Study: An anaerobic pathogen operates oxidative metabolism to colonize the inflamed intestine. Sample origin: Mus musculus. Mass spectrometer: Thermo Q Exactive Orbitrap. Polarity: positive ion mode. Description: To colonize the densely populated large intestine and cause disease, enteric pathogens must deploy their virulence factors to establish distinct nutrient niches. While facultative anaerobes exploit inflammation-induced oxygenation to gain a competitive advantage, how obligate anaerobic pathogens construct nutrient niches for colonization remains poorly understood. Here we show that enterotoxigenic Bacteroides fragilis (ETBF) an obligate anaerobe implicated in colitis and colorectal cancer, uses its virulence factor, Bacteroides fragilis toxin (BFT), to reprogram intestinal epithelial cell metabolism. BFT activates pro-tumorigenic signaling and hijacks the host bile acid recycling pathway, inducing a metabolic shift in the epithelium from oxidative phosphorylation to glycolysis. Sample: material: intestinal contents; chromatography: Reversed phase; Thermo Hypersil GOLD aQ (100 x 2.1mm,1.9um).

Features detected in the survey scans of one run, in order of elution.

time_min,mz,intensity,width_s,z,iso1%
4.58,265.6685,1.5e6,2,2,24
4.58,409.1871,3.4e6,3,1,26
4.58,408.1137,1.5e6,3,1,20
4.58,181.0496,1.3e6,3,1,12
4.58,146.0601,8.9e5,3,-,-
4.59,239.1490,4.4e6,3,1,12
4.59,256.1755,4.0e6,3,1,11
4.59,189.0741,3.3e6,2,1,6
4.59,391.0871,1.0e6,3,1,20
4.59,318.2024,9.0e5,3,1,12
4.60,332.2179,1.4e6,3,1,19
4.60,343.1878,1.0e6,3,1,20
4.60,409.2081,1.0e6,3,1,21
4.60,231.1705,8.9e6,3,-,-
4.61,247.1290,1.9e6,3,1,12
4.62,294.1448,9.5e5,3,1,16
4.62,295.1653,1.2e6,3,1,14
4.63,456.7429,6.5e6,2,2,46
4.63,229.1185,5.6e6,3,1,11
4.63,304.8311,3.8e6,2,3,40
4.63,375.1875,1.9e6,3,1,15
4.64,509.2761,3.0e6,3,1,30
4.64,286.1398,2.5e6,3,1,14
4.64,322.6895,1.4e6,3,-,-
4.64,249.6737,5.0e6,4,2,25
4.64,322.4387,2.0e6,3,2,27
4.64,498.3400,2.0e6,4,1,25
4.64,429.5826,2.2e6,3,3,67
4.66,118.0862,1.9e6,2,-,-
4.66,366.1773,2.6e6,3,1,18
4.66,342.2025,1.1e6,3,1,19
4.67,304.1504,4.1e6,3,1,14
4.67,118.0862,1.9e6,3,-,-
4.68,599.7649,1.6e6,2,2,58
4.70,223.1079,3.8e6,3,1,12
4.70,348.1554,1.1e6,4,1,19
4.71,248.0919,1.9e6,3,1,17
4.73,735.4248,1.1e6,3,1,34
4.74,368.2161,1.9e6,2,2,30
4.75,387.2966,2.0e6,3,1,21
4.75,437.2144,9.4e5,3,1,20
4.75,316.1924,2.9e6,3,2,30
4.76,147.0442,2.6e6,2,1,11
4.77,376.1715,1.6e6,3,1,16
4.77,357.0816,8.6e5,3,-,-
4.78,437.2395,2.8e6,2,1,22
4.78,330.2023,1.1e6,4,1,15
4.78,261.0905,2.5e6,3,1,10
4.78,118.0862,2.1e6,4,-,-
4.78,417.1980,2.0e6,7,-,-
4.78,288.1918,1.2e6,3,1,14
4.81,261.1446,8.0e6,3,1,12
4.82,362.1558,4.5e6,4,1,15
4.83,229.1549,7.0e6,3,-,-
4.84,304.1755,1.6e6,3,1,16
4.84,402.1879,1.1e6,3,2,38
4.85,338.1346,3.6e6,3,1,17
4.85,237.1235,1.8e6,3,1,14
4.85,332.1816,1.4e6,3,1,13
4.85,501.2080,1.2e6,3,1,21
4.86,267.1340,1.1e6,3,1,14
4.87,118.0862,1.9e6,4,-,-
4.90,410.1560,3.5e6,3,1,20
4.91,230.1582,1.1e6,10,-,-
4.91,118.0862,1.9e6,3,-,-
4.91,192.0690,1.6e6,3,1,7
4.91,281.1133,1.6e6,3,1,13
4.92,521.7565,9.1e5,2,2,55
4.92,229.1549,8.3e6,1,-,-
4.92,348.1766,1.2e6,3,1,16
4.93,114.0914,1.9e6,2,1,7
4.95,229.1548,6.5e6,1,-,-
4.95,118.0862,1.8e6,1,-,-
4.96,248.0919,1.9e6,4,1,13
4.97,780.3887,1.4e6,11,1,38
4.98,384.1766,2.0e6,3,1,19
4.99,295.1654,1.1e6,3,1,14
5.02,118.0862,2.0e6,4,-,-
5.03,396.1766,1.4e6,3,1,19
5.03,295.1289,1.3e6,3,1,16
5.04,378.8556,4.6e6,3,3,59
5.05,567.7799,6.2e6,3,2,56
5.05,303.0951,1.4e6,3,1,14
5.06,561.2192,2.0e6,2,1,34
5.06,375.1873,1.3e6,3,1,17
5.06,120.0807,9.4e5,3,-,-
5.06,467.2501,1.0e6,2,1,24
5.07,118.0862,2.0e6,3,-,-
5.08,391.2186,9.0e5,3,1,20
5.10,439.2244,4.3e6,3,2,46
5.10,709.3515,2.1e6,5,-,-
5.10,314.2074,9.2e5,4,1,18
5.11,376.1714,1.2e6,3,1,16
5.11,376.1503,8.9e5,3,1,20
5.12,453.7376,1.1e6,2,2,42
5.13,667.3410,9.6e5,3,1,28
5.13,308.5273,3.0e6,3,3,45
5.13,462.2873,1.5e6,3,2,44
5.13,489.2671,8.8e5,2,1,21
5.14,362.2074,9.0e5,3,1,26
